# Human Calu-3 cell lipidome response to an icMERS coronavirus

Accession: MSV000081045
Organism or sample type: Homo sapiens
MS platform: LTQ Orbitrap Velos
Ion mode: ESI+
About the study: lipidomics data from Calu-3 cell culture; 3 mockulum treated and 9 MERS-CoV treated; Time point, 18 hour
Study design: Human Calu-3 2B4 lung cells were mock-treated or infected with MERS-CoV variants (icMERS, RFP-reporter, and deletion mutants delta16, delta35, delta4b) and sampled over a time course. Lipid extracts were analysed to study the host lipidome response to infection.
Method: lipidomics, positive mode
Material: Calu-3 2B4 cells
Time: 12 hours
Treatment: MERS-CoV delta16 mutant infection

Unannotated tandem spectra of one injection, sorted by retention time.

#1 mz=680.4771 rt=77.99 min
**BIG PEAKS** 620.544	622.881	624.659	662.555	663.565
**MID-SIZE PEAKS** 425.377	434.474	445.451	535.747	537.369	563.846	568.465	595.569	598.250	599.225	621.725	623.790	644.826

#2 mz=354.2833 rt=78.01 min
**BIG PEAKS** 103.005	175.022
**MID-SIZE PEAKS** 294.160	296.196	336.190	337.311
**SMALL PEAKS** 181.932	318.210

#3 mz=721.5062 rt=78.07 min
**BIG PEAKS** 184.061	636.530	639.435	661.470	663.530	702.713	703.679	704.797
**MID-SIZE PEAKS** 567.639	575.576	580.636	594.629	595.882	623.750	632.845	633.757	664.374	685.766

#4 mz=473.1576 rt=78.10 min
**BIG PEAKS** 195.036	237.083	361.156	417.219
**MID-SIZE PEAKS** 103.075	104.992	116.968	267.120	296.943	325.162	385.212
**SMALL PEAKS** 109.101	181.085

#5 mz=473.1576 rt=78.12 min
**BIG PEAKS** 237.049	417.270
**MID-SIZE PEAKS** 195.076	413.179	415.122	454.464	455.351	456.292
**SMALL PEAKS** 289.043	385.214	388.210	391.165	414.167	416.264	429.377

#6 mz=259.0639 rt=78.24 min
**BIG PEAKS** 157.006	198.977	217.012	240.104	241.217
**MID-SIZE PEAKS** 149.121	161.007	174.161	177.098	185.093	201.118	213.183	214.974	216.010	223.176	231.205	242.105	259.068

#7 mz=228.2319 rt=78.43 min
**BIG PEAKS** 128.114	167.955	170.187	186.986	210.127	211.117
**MID-SIZE PEAKS** 111.119	112.019	150.114	171.039	172.062	174.128	182.001	186.085	192.193	193.188
**SMALL PEAKS** 167.159	184.152

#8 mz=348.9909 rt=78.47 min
**BIG PEAKS** 289.190	331.280
**MID-SIZE PEAKS** 151.160	165.069	179.168	187.123	191.167	249.191	251.168	261.267	267.039	291.246	303.262	305.344	307.279	313.231	330.319	332.254

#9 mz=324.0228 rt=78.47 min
**BIG PEAKS** 264.003	264.987
**MID-SIZE PEAKS** 222.976
**SMALL PEAKS** 179.027	239.000

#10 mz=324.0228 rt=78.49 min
**BIG PEAKS** 264.158	305.301	306.244	307.185
**MID-SIZE PEAKS** 179.056	180.123	239.120	263.266	265.022	266.179	267.150	278.270	279.271	280.231	281.160	282.169	288.357	289.352

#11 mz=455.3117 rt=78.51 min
**BIG PEAKS** 373.001	395.236	397.178	437.329
**MID-SIZE PEAKS** 315.126	323.183	325.136	329.236	359.077	367.197	370.068	371.231	381.057	411.327	413.325	419.336	420.340	438.367

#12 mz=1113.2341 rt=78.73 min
**BIG PEAKS** 1028.384	1052.777	1095.005	1096.137
**MID-SIZE PEAKS** 365.386	782.654	783.442	816.699	925.111	984.701	1030.732	1054.643	1068.655	1069.988	1071.402	1077.870	1083.721	1105.010

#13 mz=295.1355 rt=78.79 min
**BIG PEAKS** 277.190
**MID-SIZE PEAKS** 122.998	179.025	221.105	225.145	235.064	236.104	237.141	238.224	239.139	249.287	253.143	259.219	267.295	278.180
**SMALL PEAKS** 137.093	181.142	209.134

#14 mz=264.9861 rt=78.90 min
**BIG PEAKS** 222.977	264.987
**MID-SIZE PEAKS** 221.993	223.978	247.242

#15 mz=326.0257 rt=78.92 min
**BIG PEAKS** 224.979	266.006	266.989
**MID-SIZE PEAKS** 223.978
**SMALL PEAKS** 222.994	265.005

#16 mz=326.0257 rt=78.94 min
**BIG PEAKS** 265.968	307.212	308.306
**MID-SIZE PEAKS** 181.028	263.096	265.030	267.021	268.176	279.032	283.311	284.150	289.295	290.307	298.178	309.221
**SMALL PEAKS** 238.182	251.160	280.089

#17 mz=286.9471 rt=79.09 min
**BIG PEAKS** 104.992
**MID-SIZE PEAKS** 177.067
**SMALL PEAKS** 204.956

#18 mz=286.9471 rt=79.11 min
**BIG PEAKS** 104.925	269.161
**MID-SIZE PEAKS** 155.055	177.165	203.191	204.982	213.153	222.783	226.205	227.038	229.047	241.155	244.114	245.132	259.295	268.228	270.131
**SMALL PEAKS** 230.138

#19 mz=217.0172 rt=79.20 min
**BIG PEAKS** 154.984	157.102	172.993	199.052
**MID-SIZE PEAKS** 59.090	115.043	157.891	159.129	175.149	189.098	197.823
**SMALL PEAKS** 111.027	156.083	171.105	173.865

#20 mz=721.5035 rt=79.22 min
**BIG PEAKS** 184.000	661.369	663.563	703.039	703.693
**MID-SIZE PEAKS** 475.568	549.262	597.590	636.356	637.187	639.322	647.458	658.685	662.341	664.590	679.572	685.690	704.524

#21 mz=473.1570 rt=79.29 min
**BIG PEAKS** 195.036	237.083	417.219
**MID-SIZE PEAKS** 103.075	104.992	116.967	296.943	361.157
**SMALL PEAKS** 176.175	217.018	253.142	269.142	274.094	325.166	399.202

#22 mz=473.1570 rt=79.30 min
**BIG PEAKS** 237.060	417.249
**MID-SIZE PEAKS** 195.071	388.245	399.394	413.246	415.318	455.376	456.308
**SMALL PEAKS** 287.104	289.020	341.238	385.367	391.041	412.466	429.325

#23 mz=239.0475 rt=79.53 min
**BIG PEAKS** 116.968	117.971	138.000	179.027	180.995	195.036	196.039	197.041
**MID-SIZE PEAKS** 156.011	162.000	182.154
**SMALL PEAKS** 134.978	138.984	180.011	196.169	222.186

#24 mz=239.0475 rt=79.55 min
**BIG PEAKS** 178.971	194.999	195.996	196.990	221.116
**MID-SIZE PEAKS** 178.069	181.102	182.101	222.211
**SMALL PEAKS** 124.085	133.051	203.157

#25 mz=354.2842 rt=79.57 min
**BIG PEAKS** 103.012	175.053
**MID-SIZE PEAKS** 294.228	336.249	337.294
**SMALL PEAKS** 295.159

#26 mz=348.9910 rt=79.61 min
**BIG PEAKS** 331.363
**MID-SIZE PEAKS** 123.084	163.119	177.170	237.241	267.028	271.237	285.179	289.182	290.213	291.174	292.229	303.304	305.236	307.361	313.364	332.237	340.333

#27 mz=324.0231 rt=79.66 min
**BIG PEAKS** 264.003	264.987
**MID-SIZE PEAKS** 222.976
**SMALL PEAKS** 238.999

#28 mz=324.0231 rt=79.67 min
**BIG PEAKS** 264.067	265.031	305.227	306.287
**MID-SIZE PEAKS** 179.064	179.993	209.065	235.200	236.214	239.066	263.171	266.077	268.224	278.208	281.226	282.131	288.300	307.323

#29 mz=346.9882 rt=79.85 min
**BIG PEAKS** 104.992	123.080	286.980
**MID-SIZE PEAKS** 98.131	161.017	168.966	203.105	209.018	285.178	296.685	310.021	329.322

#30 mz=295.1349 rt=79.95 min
**BIG PEAKS** 235.182	237.090	277.163
**MID-SIZE PEAKS** 123.092	137.058	177.049	178.958	207.054	221.106	249.254	251.177	253.107	259.144	276.246	278.143
**SMALL PEAKS** 181.110	233.149	267.290

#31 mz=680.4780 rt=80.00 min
**BIG PEAKS** 192.205	216.251	276.226	354.827	400.115	408.312	415.887	465.117	511.385	568.330	606.378	618.576	662.430

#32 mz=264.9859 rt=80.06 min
**BIG PEAKS** 247.178
**MID-SIZE PEAKS** 111.069	123.079	135.144	137.059	149.021	177.076	205.052	207.129	229.225	246.236
**SMALL PEAKS** 95.014	151.133	163.132	181.076	191.191	223.108	248.108

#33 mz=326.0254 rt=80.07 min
**BIG PEAKS** 223.995	224.979	266.986
**MID-SIZE PEAKS** 98.984	233.036	249.974	266.005	267.010	267.993
**SMALL PEAKS** 153.070

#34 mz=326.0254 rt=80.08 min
**BIG PEAKS** 267.054	309.249
**MID-SIZE PEAKS** 136.991	183.053	197.036	245.004	250.988	266.136	269.233	285.208	291.221	308.291	310.286
**SMALL PEAKS** 133.064	163.089	239.243	253.234	284.259

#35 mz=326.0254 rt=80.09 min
**BIG PEAKS** 224.979	266.006	266.989
**MID-SIZE PEAKS** 223.978
**SMALL PEAKS** 222.994	265.005

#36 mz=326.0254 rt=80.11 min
**BIG PEAKS** 266.031	307.218	308.218
**MID-SIZE PEAKS** 244.063	252.237	263.105	265.067	267.065	268.152	284.199	309.202
**SMALL PEAKS** 137.019	181.069	209.129	251.163	264.191	289.247	290.232

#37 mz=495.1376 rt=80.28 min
**BIG PEAKS** 259.045	439.241
**MID-SIZE PEAKS** 435.252	476.530	477.426
**SMALL PEAKS** 383.154	413.168	437.325	478.495

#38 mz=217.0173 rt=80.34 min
**BIG PEAKS** 155.064	157.041	173.171	199.056
**MID-SIZE PEAKS** 59.066	114.155	158.010	175.145
**SMALL PEAKS** 111.103	115.086	129.149	159.142	174.101	181.117	200.104

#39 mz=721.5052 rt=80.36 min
**BIG PEAKS** 184.034	639.484	661.331	662.441	702.898	703.588	704.604
**MID-SIZE PEAKS** 574.669	591.459	597.461	633.244	636.001	637.331	640.354	647.561	663.393	677.363	685.670

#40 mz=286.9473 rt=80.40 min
**BIG PEAKS** 104.903	269.086
**MID-SIZE PEAKS** 177.025	204.978	227.168	228.920	244.121	245.064	268.125
**SMALL PEAKS** 155.021	183.042	212.108	213.120	217.227	228.072	241.205	251.218	270.202

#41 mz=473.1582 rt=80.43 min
**BIG PEAKS** 195.036	237.083	417.219
**MID-SIZE PEAKS** 103.075	104.992	296.941	361.158
**SMALL PEAKS** 97.920	107.967	363.014	383.224	385.297	399.203	438.116	465.105

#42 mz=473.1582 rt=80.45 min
**BIG PEAKS** 237.011	417.250
**MID-SIZE PEAKS** 194.946	388.202	389.085	413.338	415.157	429.422	454.398	455.365	456.314
**SMALL PEAKS** 287.121	289.092	385.317	391.151	416.362	431.094	437.169

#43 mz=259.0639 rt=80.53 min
**BIG PEAKS** 156.904	199.079	217.030	240.205	241.149
**MID-SIZE PEAKS** 123.104	132.106	161.066	166.195	175.144	177.082	184.178	189.051	200.029	213.155	215.188	231.218	242.232

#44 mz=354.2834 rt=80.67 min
**BIG PEAKS** 102.965	175.039
**MID-SIZE PEAKS** 294.211	336.238	337.216
**SMALL PEAKS** 312.207

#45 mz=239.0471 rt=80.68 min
**BIG PEAKS** 116.968	117.971	138.000	179.027	180.995	195.036	196.039	197.041
**MID-SIZE PEAKS** 134.978	156.011	162.000	182.154	222.185
**SMALL PEAKS** 138.984	180.011	196.169	221.201

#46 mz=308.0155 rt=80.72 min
**BIG PEAKS** 178.039	248.080	267.087	289.349	290.205	291.242
**MID-SIZE PEAKS** 151.129	169.057	222.099	235.223	247.087	249.130	250.192	251.236	262.207	263.194	265.192	285.231

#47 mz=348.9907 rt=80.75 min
**BIG PEAKS** 289.232	291.204	331.379
**MID-SIZE PEAKS** 149.112	187.030	205.064	209.111	237.206	267.053	272.987	290.339	303.319	304.225	306.183	307.145	321.335	330.378	332.395

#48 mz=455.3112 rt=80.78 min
**BIG PEAKS** 329.166	373.048	395.143	397.219	437.396	438.319
**MID-SIZE PEAKS** 209.100	267.080	315.162	325.168	358.987	367.298	370.071	371.080	413.109	419.288	436.429	446.961

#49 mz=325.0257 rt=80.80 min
**BIG PEAKS** 264.963	307.176
**MID-SIZE PEAKS** 181.030	193.052	207.102	237.096	243.023	251.116	264.274	265.972	267.063	268.083	279.239	283.161	289.299	306.144	308.156
**SMALL PEAKS** 195.098

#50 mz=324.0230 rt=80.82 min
**BIG PEAKS** 222.977	264.003	264.987
**SMALL PEAKS** 239.000

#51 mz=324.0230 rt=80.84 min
**BIG PEAKS** 264.164	265.019	305.270	306.186	307.153
**MID-SIZE PEAKS** 179.005	179.952	209.030	235.208	239.122	249.143	261.114	263.252	266.075	267.111	278.192	280.309	282.158

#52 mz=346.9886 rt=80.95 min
**BIG PEAKS** 104.992	286.983
**MID-SIZE PEAKS** 109.101	138.831	161.020	177.797	282.965	287.024	291.189	324.007

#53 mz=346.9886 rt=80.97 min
**BIG PEAKS** 289.112	329.265
**MID-SIZE PEAKS** 109.104	163.034	186.989	191.158	235.124	262.081	265.013	275.269	287.173	288.230	303.282	305.043	319.295	324.078	328.311	330.135

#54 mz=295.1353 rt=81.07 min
**BIG PEAKS** 277.241
**MID-SIZE PEAKS** 123.085	137.090	149.115	177.145	179.063	207.209	221.123	235.117	237.086	249.218	251.167	253.152	259.264	276.300	278.187
**SMALL PEAKS** 197.102	254.243

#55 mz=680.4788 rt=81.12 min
**BIG PEAKS** 662.596	663.556
**MID-SIZE PEAKS** 480.228	509.587	595.285	598.339	599.284	604.485	608.522	620.340	621.318	622.533	623.461	624.409	635.550	644.509	645.497	661.851

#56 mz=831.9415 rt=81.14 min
**BIG PEAKS** 830.942	831.943
**SMALL PEAKS** 830.553	830.627	831.203	831.279	831.348	831.426	831.493	831.567	831.639	831.700

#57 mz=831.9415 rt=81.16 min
**BIG PEAKS** 813.774

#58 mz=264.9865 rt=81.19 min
**BIG PEAKS** 222.977	264.987
**MID-SIZE PEAKS** 221.993	223.978	247.242

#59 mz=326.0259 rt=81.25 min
**BIG PEAKS** 223.995	224.979	266.987
**MID-SIZE PEAKS** 98.984	153.070	233.036	249.974	251.047	266.006	267.012
**SMALL PEAKS** 141.996	215.026	229.101	267.994

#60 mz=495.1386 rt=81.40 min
**BIG PEAKS** 259.065	383.140	439.203
**MID-SIZE PEAKS** 327.078
